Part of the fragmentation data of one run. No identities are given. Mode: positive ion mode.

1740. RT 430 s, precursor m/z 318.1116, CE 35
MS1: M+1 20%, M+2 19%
77.9842(86),128.9535(479),204.7754(85),219.0168(107),230.0336(214),248.0436(417),254.0328(274),268.0483(121),270.0644(220),270.2784(136),272.0798(141),272.1478(167),286.0574(93),288.0746(112),290.0908(694),295.0959(492),300.1438(183),313.1064(1000),318.1115(301)

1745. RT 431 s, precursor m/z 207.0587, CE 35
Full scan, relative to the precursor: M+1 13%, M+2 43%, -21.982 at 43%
64.0269(177),143.0305(249),184.0431(1000),207.0590(313)

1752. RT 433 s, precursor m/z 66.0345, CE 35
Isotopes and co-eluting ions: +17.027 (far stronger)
50.0139(27),53.0031(30),53.5419(29),60.2043(26),66.0345(1000)

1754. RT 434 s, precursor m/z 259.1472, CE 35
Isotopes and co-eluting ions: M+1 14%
60.0261(99),78.0049(96),133.1013(118),144.9277(109),161.0962(98),171.0642(107),175.1115(98),189.1634(102),198.1412(91),199.1484(95),212.9764(169),215.0561(1000),217.1586(348),231.1744(139),233.0875(86),241.1576(174),255.1488(104)

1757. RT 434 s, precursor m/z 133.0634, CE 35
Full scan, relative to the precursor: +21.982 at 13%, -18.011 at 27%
56.6023(726),58.3547(1000),59.1431(805),62.1546(670),62.7747(784),64.1476(805),66.6447(823),72.4294(962),75.7510(758),85.6875(805),86.5320(877),101.1805(957),116.8802(853),123.6446(900)

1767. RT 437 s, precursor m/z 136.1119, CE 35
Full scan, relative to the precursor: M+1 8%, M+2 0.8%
121.0888(16),136.1120(1000)

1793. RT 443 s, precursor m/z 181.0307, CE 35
65.0268(41),69.9223(40),78.9570(45),78.9599(40),87.9150(48),106.0516(43),110.8688(42),121.1014(45),134.9989(757),140.9905(55),153.0094(1000),158.0149(361),176.0254(515),181.0317(54)

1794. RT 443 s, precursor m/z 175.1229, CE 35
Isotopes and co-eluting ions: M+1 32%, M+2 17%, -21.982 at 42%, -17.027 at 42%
78.1012(21),119.0855(28),133.1012(30),144.0656(46),160.0995(27),175.1229(1000)

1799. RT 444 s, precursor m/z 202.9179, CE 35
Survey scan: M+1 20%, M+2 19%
53.9158(28),63.9935(33),90.9072(35),99.8643(34),105.1167(31),105.1208(32),118.0501(37),128.9536(1000),129.1703(33),144.9274(369),161.0960(198),172.8231(39),175.1116(49),202.9191(119)

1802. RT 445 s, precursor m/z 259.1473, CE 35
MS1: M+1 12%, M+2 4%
57.0706(161),75.9326(102),82.9343(107),171.1172(122),175.1123(117),189.1259(93),198.1401(96),212.9760(183),215.0543(1000),217.1587(267),230.9896(101),231.1740(219),231.1960(101),235.9918(222)

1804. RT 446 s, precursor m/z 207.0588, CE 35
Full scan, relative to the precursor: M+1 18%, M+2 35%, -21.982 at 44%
56.9616(87),78.8835(84),95.9886(87),107.1478(102),116.0283(79),121.9731(109),128.9533(124),143.0300(133),166.0326(138),177.8347(86),184.0431(1000),198.9708(84),207.0585(176)

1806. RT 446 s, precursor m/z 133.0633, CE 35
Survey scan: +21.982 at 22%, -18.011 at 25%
87.1004(1000),88.0222(832),97.9848(604),105.0699(689),109.9489(626)

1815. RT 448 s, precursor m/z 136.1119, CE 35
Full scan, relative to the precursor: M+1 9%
121.0889(16),136.1121(1000)

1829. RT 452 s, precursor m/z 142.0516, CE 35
70.9427(817),86.0973(1000),92.0709(849),93.8709(901),96.0529(859),100.1217(965),110.8557(785)

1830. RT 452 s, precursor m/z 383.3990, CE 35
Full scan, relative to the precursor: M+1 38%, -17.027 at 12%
128.1429(242),128.9534(326),130.1531(231),150.0913(261),193.1335(1000),213.0888(315),226.7835(291),254.1710(309),313.1742(324),365.8645(308)

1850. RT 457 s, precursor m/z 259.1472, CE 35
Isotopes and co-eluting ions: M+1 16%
57.0706(242),62.8968(205),146.0292(200),171.1162(290),175.1116(364),212.9760(1000),217.1586(638),235.9923(653)

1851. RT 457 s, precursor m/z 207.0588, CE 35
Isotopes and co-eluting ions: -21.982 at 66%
51.0275(77),72.0995(93),76.8979(111),100.0248(115),121.9732(228),128.9539(132),143.0303(317),184.0429(1000),188.7757(118),207.0585(400)

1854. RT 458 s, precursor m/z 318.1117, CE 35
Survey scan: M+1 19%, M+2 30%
122.0815(77),128.0562(88),128.9537(319),207.0286(90),219.0178(90),226.1072(118),248.0435(375),254.0338(229),264.1758(77),270.0647(247),270.2790(133),272.0432(133),272.0792(84),274.9351(75),288.0751(110),290.0901(895),293.0804(86),294.9241(156),295.0955(731),300.1443(144),313.1063(1000),318.1118(218)

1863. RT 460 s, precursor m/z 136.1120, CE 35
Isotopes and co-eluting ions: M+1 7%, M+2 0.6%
121.0887(17),136.1120(1000)

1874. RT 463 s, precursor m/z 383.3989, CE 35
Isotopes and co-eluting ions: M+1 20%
82.9818(267),90.9314(253),128.9536(571),130.9831(236),132.0878(270),193.1337(1000),220.1287(820),250.0965(264),379.0361(257)

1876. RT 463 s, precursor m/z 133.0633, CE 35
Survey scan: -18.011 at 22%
54.9798(691),61.0403(1000),66.9696(617),84.8957(534),124.1564(676)

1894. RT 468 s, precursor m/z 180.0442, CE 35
56.9655(1000),70.0075(64),89.9813(53),97.9917(249),116.0021(540),120.0810(60),134.0125(359),139.0181(85),152.0233(50),152.1067(77),157.0283(70),174.9913(65)

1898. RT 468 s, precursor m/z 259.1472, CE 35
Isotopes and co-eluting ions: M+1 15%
55.0677(96),66.9094(91),82.9997(97),95.0856(91),103.9474(95),133.9500(93),147.1162(107),152.0607(88),153.1875(112),167.0287(94),174.0138(215),189.1273(116),199.1476(140),203.9847(128),212.9764(369),215.0499(1000),217.1590(181),220.8569(124),235.9924(285)

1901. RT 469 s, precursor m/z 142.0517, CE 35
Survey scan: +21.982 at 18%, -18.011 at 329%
76.9369(971),119.8371(1000)

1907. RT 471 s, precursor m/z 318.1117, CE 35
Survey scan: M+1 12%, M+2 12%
64.0495(76),128.9536(215),144.9273(82),215.7766(384),215.7891(107),219.0170(125),230.0331(118),239.2377(65),248.0439(402),254.0331(169),270.0648(175),272.0440(180),272.0799(141),277.0467(81),288.0749(139),290.0905(793),294.9249(167),295.0959(563),300.1439(130),304.0384(67),313.1066(1000),318.1119(160)

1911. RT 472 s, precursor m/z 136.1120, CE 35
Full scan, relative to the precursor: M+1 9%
121.0888(16),136.1120(1000)

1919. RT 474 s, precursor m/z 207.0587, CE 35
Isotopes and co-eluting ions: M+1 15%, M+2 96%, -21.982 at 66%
75.0629(73),78.9686(105),100.0248(105),121.9733(113),143.0300(236),161.0410(115),184.0431(1000),186.9510(73),198.9703(123),207.0587(353)

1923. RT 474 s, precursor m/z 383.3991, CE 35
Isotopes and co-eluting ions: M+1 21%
71.9865(263),82.0324(218),110.9962(234),128.9538(259),130.8768(229),135.0236(216),135.0354(222),175.1743(259),193.1337(1000),220.8043(713),278.7741(287)

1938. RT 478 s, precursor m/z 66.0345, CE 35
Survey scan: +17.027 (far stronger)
56.8284(32),59.1331(29),63.9204(29),66.0345(1000)

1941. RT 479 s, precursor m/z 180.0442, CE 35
56.9656(1000),66.9724(39),74.9761(41),97.9917(168),107.0847(45),116.0021(492),134.0125(285),139.0177(127),152.0229(58),152.1068(59),157.0287(63),163.1228(51),174.9918(100)

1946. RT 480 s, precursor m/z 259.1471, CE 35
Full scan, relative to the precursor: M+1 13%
52.9851(113),57.0706(138),57.9879(130),65.0843(124),83.0082(138),83.1130(125),124.0579(149),139.1561(149),159.8203(133),189.1637(177),212.9760(1000),213.1634(155),217.1591(327),231.1751(281),235.9924(891)

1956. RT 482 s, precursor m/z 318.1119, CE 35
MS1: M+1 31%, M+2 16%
128.9534(129),213.8296(62),219.0165(153),226.7938(60),230.0324(115),248.0434(462),254.0331(332),268.0491(115),270.0641(202),271.0583(79),272.0430(160),272.0797(187),272.1476(76),286.0590(88),288.0746(174),290.0899(892),294.9237(175),295.0953(636),300.1439(157),312.9329(67),313.1062(1000),318.1125(282)

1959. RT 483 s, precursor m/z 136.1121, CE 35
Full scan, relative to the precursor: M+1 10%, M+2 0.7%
121.0889(15),136.1120(1000)

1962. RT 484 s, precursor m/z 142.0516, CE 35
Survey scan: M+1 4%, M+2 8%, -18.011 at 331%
96.0529(1000),107.8478(634),136.9961(734)

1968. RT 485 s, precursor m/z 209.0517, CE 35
63.9674(117),73.9862(129),111.0114(129),144.0451(136),145.0092(864),163.0201(1000),168.0253(235),186.0788(250),204.1238(144)

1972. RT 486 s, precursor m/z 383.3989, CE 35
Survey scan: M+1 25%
63.9881(145),79.1075(181),127.0206(214),193.1333(630),218.0037(1000),308.0346(166),313.1766(174),322.9332(191),338.3423(164),353.8690(168),366.6549(166)

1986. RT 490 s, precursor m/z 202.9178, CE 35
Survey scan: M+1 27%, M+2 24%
56.9439(37),116.1088(40),128.9536(1000),144.9274(458),146.8139(43),161.0963(195),202.9186(141)

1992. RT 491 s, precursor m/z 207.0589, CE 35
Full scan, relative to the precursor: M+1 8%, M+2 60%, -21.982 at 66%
79.0291(75),93.9012(71),100.0248(112),100.0542(64),121.9734(114),137.0394(97),143.0303(223),166.0465(87),184.0429(1000),198.9714(122),207.0595(245)

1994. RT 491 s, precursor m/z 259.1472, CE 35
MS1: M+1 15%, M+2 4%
57.0708(122),62.9206(119),133.1015(156),171.1165(131),199.1482(143),203.1800(110),212.9758(782),215.0471(1000),217.1587(306),231.1745(215),235.0576(106),235.9918(688)

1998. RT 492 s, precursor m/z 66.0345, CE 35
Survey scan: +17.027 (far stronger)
52.4990(27),54.0843(26),58.9747(29),66.0345(1000)

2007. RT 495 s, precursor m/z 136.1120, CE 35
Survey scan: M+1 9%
121.0887(20),136.1120(1000)

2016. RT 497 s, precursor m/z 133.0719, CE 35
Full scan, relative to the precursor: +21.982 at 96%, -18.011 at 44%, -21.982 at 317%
61.0404(1000),67.9739(355),72.0814(577),81.0086(406),91.0553(392),121.0126(446)

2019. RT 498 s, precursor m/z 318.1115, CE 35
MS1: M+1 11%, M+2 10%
70.9525(50),128.9535(78),146.0660(42),219.0174(66),219.8071(143),230.0324(78),248.0437(449),252.0554(42),254.0328(201),268.0494(49),270.0639(208),272.0432(115),272.0797(165),288.0742(145),290.0903(620),293.0797(66),294.9247(162),295.0632(57),295.0957(668),300.1448(47),313.1064(1000),318.1120(252)

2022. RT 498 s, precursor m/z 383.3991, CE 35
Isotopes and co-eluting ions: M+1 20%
54.9905(343),63.9404(265),87.0157(320),128.1704(287),131.0650(254),134.0486(272),153.0792(283),193.1336(1000),215.1794(260),313.1768(371),318.2531(312),342.7359(338)

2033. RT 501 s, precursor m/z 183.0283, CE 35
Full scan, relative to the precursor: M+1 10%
78.9017(29),79.0090(35),79.0298(27),81.0703(32),99.0443(29),103.1220(28),103.9811(36),110.0715(251),127.0248(30),135.9913(35),136.0003(34),136.9963(864),153.0092(32),154.0100(69),155.0067(1000),160.0120(335),165.0658(51),166.1337(153),176.0253(38),178.0227(534),178.0389(82),183.0284(58)

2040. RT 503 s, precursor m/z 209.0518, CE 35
57.0706(152),83.9917(107),99.0628(114),101.0256(193),106.8468(113),118.1352(131),138.0914(123),140.0039(205),145.0096(1000),163.0202(773),168.0255(254),173.9432(131),181.0724(146),185.0762(175),186.0406(183)

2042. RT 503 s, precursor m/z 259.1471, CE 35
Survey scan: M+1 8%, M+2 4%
57.0707(98),68.9296(71),75.9308(82),114.0921(89),127.0118(94),160.9195(84),189.1628(99),190.0836(86),203.1804(86),212.9762(1000),213.1628(115),217.1586(278),218.7821(290),229.1314(100),231.1747(250),235.9921(722),241.1569(107)

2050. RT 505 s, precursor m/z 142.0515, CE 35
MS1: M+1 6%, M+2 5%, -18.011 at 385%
50.9326(598),96.0529(1000),97.1021(621),124.0585(667),136.9966(639)

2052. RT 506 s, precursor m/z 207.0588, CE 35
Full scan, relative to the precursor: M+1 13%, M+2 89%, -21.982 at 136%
63.9850(76),100.0246(154),101.8740(74),103.8712(89),118.0356(85),121.9734(180),128.9027(76),128.9540(99),143.0303(437),150.0450(75),161.0409(112),166.0460(104),171.9864(82),184.0430(1000),207.0591(216)

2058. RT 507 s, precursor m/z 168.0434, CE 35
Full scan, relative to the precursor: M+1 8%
63.8918(56),73.0726(49),78.0664(54),84.0118(92),102.0223(919),104.0012(59),120.0327(778),121.9937(177),122.0117(324),123.0113(120),125.0376(60),130.8800(53),140.0040(194),140.0221(169),143.0483(158),144.9692(76),145.0095(597),145.0277(1000),153.1387(85),163.0200(618),163.0380(369),168.0437(217)

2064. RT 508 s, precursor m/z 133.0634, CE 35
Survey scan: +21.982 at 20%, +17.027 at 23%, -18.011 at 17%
53.9668(800),63.8908(861),82.8937(928),107.8521(1000)

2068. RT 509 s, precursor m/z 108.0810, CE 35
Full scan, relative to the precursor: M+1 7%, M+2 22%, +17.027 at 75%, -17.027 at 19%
66.0003(11),96.0469(14),108.0811(1000)

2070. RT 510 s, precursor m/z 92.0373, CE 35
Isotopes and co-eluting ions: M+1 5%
52.0190(1000),56.8979(75),65.0266(213),66.0219(98),92.0373(68)

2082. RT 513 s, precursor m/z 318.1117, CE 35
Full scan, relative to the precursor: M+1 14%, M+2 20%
97.9532(53),117.0080(47),117.9920(46),132.8678(61),142.9670(47),181.7887(51),219.0182(63),226.7785(63),230.0335(163),243.8885(61),248.0436(412),254.0327(271),268.0492(69),270.0645(233),272.0437(149),272.0804(142),288.0751(179),290.0902(703),294.8618(103),295.0956(751),313.1064(1000),318.1113(252)

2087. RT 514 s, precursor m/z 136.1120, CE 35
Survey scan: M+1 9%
121.0887(19),136.1120(1000)

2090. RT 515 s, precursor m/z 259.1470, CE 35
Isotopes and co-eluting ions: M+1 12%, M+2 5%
75.9351(153),87.0136(139),88.8945(148),117.8746(147),127.9405(193),175.1117(218),189.1271(136),212.8920(988),212.9760(823),213.1637(203),217.1587(348),218.7745(357),218.7865(317),230.9022(1000),235.9076(382),235.9922(593),253.9181(222),256.1523(150)

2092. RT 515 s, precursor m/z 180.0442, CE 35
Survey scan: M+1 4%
56.9655(1000),57.0706(69),70.0721(52),83.0717(49),83.1038(49),91.0983(59),97.9917(250),110.0827(47),110.9643(50),116.0020(640),118.0644(53),121.0286(57),130.0920(52),134.0124(512),134.9989(58),138.0547(62),152.0233(75),152.1066(68),157.0288(113)

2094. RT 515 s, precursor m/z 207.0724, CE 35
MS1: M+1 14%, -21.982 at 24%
100.0246(241),104.8814(221),118.0347(246),128.8592(207),143.0300(1000),161.0407(458),183.9643(580)

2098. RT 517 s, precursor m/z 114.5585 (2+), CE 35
50.1187(45),55.0550(73),58.6002(46),64.5393(50),69.0705(115),70.0658(104),72.0815(1000),72.3899(56),75.6179(54),78.9731(63),79.0548(152),82.6038(58),85.0765(54),90.5544(49),91.5891(51),93.4484(50),96.0813(140),98.0969(144),139.7009(59),148.5849(48),166.8536(53),220.1242(190)

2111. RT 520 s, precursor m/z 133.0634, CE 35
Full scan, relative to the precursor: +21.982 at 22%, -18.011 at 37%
50.9816(823),72.0813(1000),103.8518(642)

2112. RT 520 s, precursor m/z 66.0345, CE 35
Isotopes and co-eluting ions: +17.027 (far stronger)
57.4640(30),59.0801(35),63.7563(30),66.0346(1000)

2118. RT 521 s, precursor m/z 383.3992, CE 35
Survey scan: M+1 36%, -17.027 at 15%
51.9408(307),64.0041(349),68.9386(316),89.9102(268),121.1637(327),122.1001(401),193.1337(1000),355.8714(356)

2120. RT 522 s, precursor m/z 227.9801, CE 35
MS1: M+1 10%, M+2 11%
55.0549(19),67.0548(22),69.0704(16),71.0497(18),81.0704(34),83.0862(24),95.0495(21),95.0859(58),97.1014(19),104.9011(138),109.1015(46),141.0003(80),145.9271(34),163.9377(340),170.0269(61),175.1481(41),181.9482(1000),186.9536(112),193.1584(31),204.9642(309),219.0525(13),227.9800(73)

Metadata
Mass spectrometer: Q Exactive
Run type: blank
Method: HILIC positive mode DDA
Study: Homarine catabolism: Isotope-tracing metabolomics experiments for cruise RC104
